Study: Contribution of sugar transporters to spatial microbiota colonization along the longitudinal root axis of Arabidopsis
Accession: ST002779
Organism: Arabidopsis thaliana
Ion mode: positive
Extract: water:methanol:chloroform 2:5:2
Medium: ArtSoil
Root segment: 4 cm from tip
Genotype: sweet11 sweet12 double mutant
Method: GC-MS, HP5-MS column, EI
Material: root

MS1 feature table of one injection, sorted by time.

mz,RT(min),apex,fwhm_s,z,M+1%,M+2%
115.0,12.86,2.3e3,3,-,-,-
145.0,12.86,2.2e3,2,-,-,-
157.1,12.86,6.4e3,2,-,-,-
83.1,12.86,5.8e3,2,-,-,-
229.1,12.86,4.8e3,2,-,-,-
90.0,12.86,4.8e3,2,-,-,-
158.0,12.86,4.2e3,2,-,-,-
116.0,12.86,4.0e3,2,-,-,-
128.0,12.86,2.8e3,2,-,-,-
140.0,12.86,1.7e3,2,-,-,-
172.0,12.86,1.6e3,2,-,-,-
230.1,12.86,2.2e3,2,-,-,-
243.1,12.87,2.7e3,2,-,-,-
258.0,12.87,1.7e3,2,-,-,-
166.0,12.90,2.3e3,2,-,-,-
224.0,12.90,1.6e3,2,-,-,-
255.0,12.90,1.5e3,2,1,27,-
268.1,12.90,1.3e4,2,1,23,16
199.1,12.90,4.7e3,2,-,-,-
96.0,12.91,1.5e3,21,-,-,-
91.0,12.91,2.0e3,11,-,-,-
129.0,12.91,9.4e3,1,-,-,-
261.1,12.91,3.2e3,2,-,-,-
205.1,12.91,2.3e3,2,-,-,-
203.0,12.91,2.0e3,2,-,-,-
105.0,12.91,1.9e3,7,-,-,-
221.1,12.92,9.5e3,2,1,24,10
217.1,12.92,3.8e3,2,-,-,-
145.0,12.92,3.4e3,2,-,-,-
306.1,12.92,3.2e3,1,-,-,-
165.0,12.92,3.2e3,2,-,-,-
288.0,12.92,3.0e3,1,1,28,16
171.0,12.92,1.8e3,2,-,-,-
244.1,12.92,1.5e3,2,-,-,-
307.1,12.92,1.5e3,2,-,-,-
101.0,12.92,1.6e3,3,-,-,-
219.0,12.92,1.6e3,3,-,-,-
275.1,12.92,6.5e3,2,1,24,-
95.0,12.96,2.2e3,3,-,-,-
98.1,12.96,3.0e3,2,-,-,-
96.1,12.96,2.8e3,2,-,-,-
111.1,12.96,2.4e3,3,-,-,-
99.1,12.96,4.5e3,2,-,-,-
259.0,12.96,3.9e3,2,1,22,-
179.1,12.96,3.5e3,2,-,-,-
180.1,12.96,3.3e3,2,-,-,-
82.0,12.96,2.6e3,2,-,-,-
109.1,12.96,2.4e3,3,-,-,-
67.0,12.96,2.1e3,3,-,-,-
231.0,12.96,2.0e3,2,-,-,-
138.0,12.96,2.0e3,2,-,-,-
89.0,12.96,1.8e3,5,-,-,-
243.0,12.96,1.5e3,2,-,-,-
160.0,12.97,1.2e4,2,-,-,-
189.1,12.97,6.4e3,2,-,-,-
123.1,12.97,4.5e3,2,-,-,-
83.1,12.97,4.4e3,2,-,-,-
84.0,12.97,4.1e3,2,-,-,-
137.1,12.97,3.6e3,2,-,-,-
161.0,12.97,2.8e3,2,-,-,-
81.0,12.97,2.6e3,3,-,-,-
226.9,12.97,2.5e3,2,-,-,-
305.0,12.97,2.0e3,2,-,-,-
151.0,12.97,1.8e3,3,-,-,-
102.0,12.97,1.7e3,2,-,-,-
125.1,12.97,1.6e3,2,-,-,-
394.1,12.97,1.5e3,2,-,-,-
321.1,12.97,5.5e3,2,1,31,22
190.0,12.97,1.7e3,2,-,-,-
245.0,12.97,2.1e3,2,-,-,-
257.0,12.98,1.7e3,1,-,-,-
255.0,12.99,2.7e3,2,-,-,-
345.1,12.99,3.9e3,2,1,33,-
309.0,12.99,1.6e3,2,1,24,-
307.1,13.01,1.6e3,2,-,-,-
100.0,13.02,3.0e3,2,-,-,-
101.0,13.03,4.0e3,2,-,-,-
142.1,13.03,2.6e3,2,-,-,-
113.0,13.03,2.2e3,2,-,-,-
129.0,13.04,1.4e4,2,-,-,-
189.1,13.04,1.4e4,2,1,21,-
103.0,13.04,8.5e3,2,1,14,-
133.0,13.04,8.5e3,2,-,-,-
243.1,13.04,6.1e3,2,-,-,-
117.0,13.04,5.8e3,2,-,-,-
143.0,13.04,5.3e3,2,-,-,-
161.0,13.04,4.0e3,2,1,20,-
155.0,13.04,3.3e3,2,-,-,-
116.0,13.04,2.8e3,2,-,-,-
317.1,13.04,2.7e3,1,1,27,-
81.0,13.04,2.6e3,2,-,-,-
245.0,13.04,2.4e3,1,-,-,-
231.0,13.04,2.3e3,1,-,-,-
203.1,13.04,2.0e3,2,-,-,-
244.0,13.04,1.9e3,2,-,-,-
119.0,13.04,1.9e3,1,-,-,-
261.1,13.04,1.6e3,2,-,-,-
169.0,13.04,1.6e3,2,-,-,-
332.1,13.04,1.6e3,1,-,-,-
177.0,13.04,1.5e3,2,-,-,-
171.0,13.04,3.0e3,2,-,-,-
183.0,13.04,1.7e3,1,-,-,-
159.0,13.04,1.6e3,1,-,-,-
260.1,13.04,3.1e3,2,-,-,-
242.2,13.06,6.6e3,2,-,-,-
70.0,13.06,2.6e3,3,-,-,-
207.0,13.07,1.3e4,2,1,23,14
295.1,13.07,1.1e4,2,-,-,-
281.0,13.08,9.0e3,2,1,31,18
341.0,13.08,4.9e3,2,1,34,24
296.1,13.08,3.9e3,2,-,-,-
355.0,13.08,2.6e3,2,1,38,25
326.9,13.08,2.6e3,2,-,-,-
297.0,13.08,1.9e3,2,1,33,-
369.1,13.08,5.1e3,2,1,38,29
319.1,13.08,1.5e3,2,-,-,-
146.0,13.09,1.5e3,1,-,-,-
217.1,13.09,4.2e3,2,-,-,-
157.0,13.09,2.0e3,5,-,-,-
212.1,13.13,2.9e3,3,-,-,-
197.1,13.14,5.2e3,3,1,23,-
416.1,13.18,2.8e3,2,-,-,-
304.1,13.25,6.8e3,2,-,-,-
230.1,13.25,6.4e3,2,-,-,-
116.0,13.25,5.8e3,2,-,-,-
305.1,13.25,5.3e3,2,-,-,-
132.0,13.25,5.3e3,2,-,-,-
202.1,13.25,5.1e3,2,-,-,-
419.2,13.25,4.9e3,1,1,33,18
115.0,13.25,4.7e3,2,-,-,-
114.0,13.25,3.2e3,2,-,-,-
214.0,13.25,3.0e3,2,-,-,-
135.0,13.25,2.7e3,3,-,-,-
112.0,13.25,2.7e3,2,-,-,-
201.1,13.25,2.5e3,2,-,-,-
246.1,13.25,2.5e3,2,-,-,-
102.1,13.25,2.4e3,2,-,-,-
257.1,13.25,2.0e3,2,-,-,-
347.1,13.25,2.0e3,2,-,-,-
85.0,13.25,1.7e3,4,-,-,-
70.0,13.25,1.7e3,3,-,-,-
247.0,13.25,1.5e3,2,-,-,-
190.0,13.26,1.4e4,2,-,-,-
188.1,13.26,1.2e4,1,-,-,-
130.0,13.26,1.1e4,2,-,-,-
344.2,13.26,1.0e4,2,-,-,-
221.1,13.26,8.0e3,2,1,24,13
211.1,13.26,7.6e3,2,-,-,-
139.0,13.26,7.3e3,1,-,-,-
345.2,13.26,7.2e3,1,-,-,-
101.0,13.26,6.8e3,2,-,-,-
113.0,13.26,6.8e3,2,-,-,-
329.1,13.26,6.6e3,1,-,-,-
72.1,13.26,6.5e3,2,-,-,-
291.1,13.26,6.3e3,2,-,-,-
301.1,13.26,6.0e3,2,1,32,20
100.0,13.26,5.9e3,2,-,-,-
245.1,13.26,5.3e3,2,-,-,-
244.1,13.26,5.0e3,2,-,-,-
158.0,13.26,4.2e3,2,-,-,-
346.1,13.26,3.9e3,1,-,-,-
200.1,13.26,3.9e3,2,-,-,-
172.0,13.26,3.6e3,2,-,-,-
143.0,13.26,3.5e3,2,-,-,-
145.0,13.26,3.4e3,2,-,-,-
271.2,13.26,3.2e3,2,-,-,-
434.2,13.26,3.2e3,1,1,41,26
161.0,13.26,2.9e3,2,-,-,-
255.1,13.26,2.7e3,2,-,-,-
163.0,13.26,2.7e3,2,1,20,-
212.1,13.26,2.7e3,2,-,-,-
84.0,13.26,2.6e3,2,-,-,-
330.1,13.26,2.5e3,2,-,-,-
142.0,13.26,2.3e3,2,-,-,-
288.1,13.26,2.2e3,2,-,-,-
159.0,13.26,2.2e3,2,-,-,-
215.1,13.26,2.2e3,2,-,-,-
173.0,13.26,2.2e3,2,-,-,-
331.1,13.26,2.1e3,1,-,-,-
140.0,13.26,2.1e3,2,-,-,-
160.0,13.26,2.0e3,2,-,-,-
81.0,13.26,1.9e3,2,-,-,-
144.0,13.26,1.6e3,2,-,-,-
306.1,13.26,6.7e3,2,-,-,-
422.2,13.26,5.9e3,2,1,41,22
175.0,13.26,4.5e3,2,-,-,-
89.1,13.26,4.1e3,2,-,-,-
231.0,13.26,3.4e3,2,-,-,-
154.0,13.26,2.9e3,2,-,-,-
260.0,13.26,2.9e3,2,-,-,-
177.0,13.26,2.4e3,2,-,-,-
292.1,13.26,2.3e3,2,-,-,-
395.2,13.26,2.3e3,2,1,36,25
187.1,13.26,2.1e3,2,-,-,-
83.0,13.26,1.9e3,2,-,-,-
170.0,13.26,1.7e3,2,-,-,-
151.0,13.26,1.6e3,2,-,-,-
87.0,13.26,1.6e3,4,-,-,-
407.1,13.26,1.5e3,2,-,-,-
171.0,13.27,3.5e3,2,-,-,-
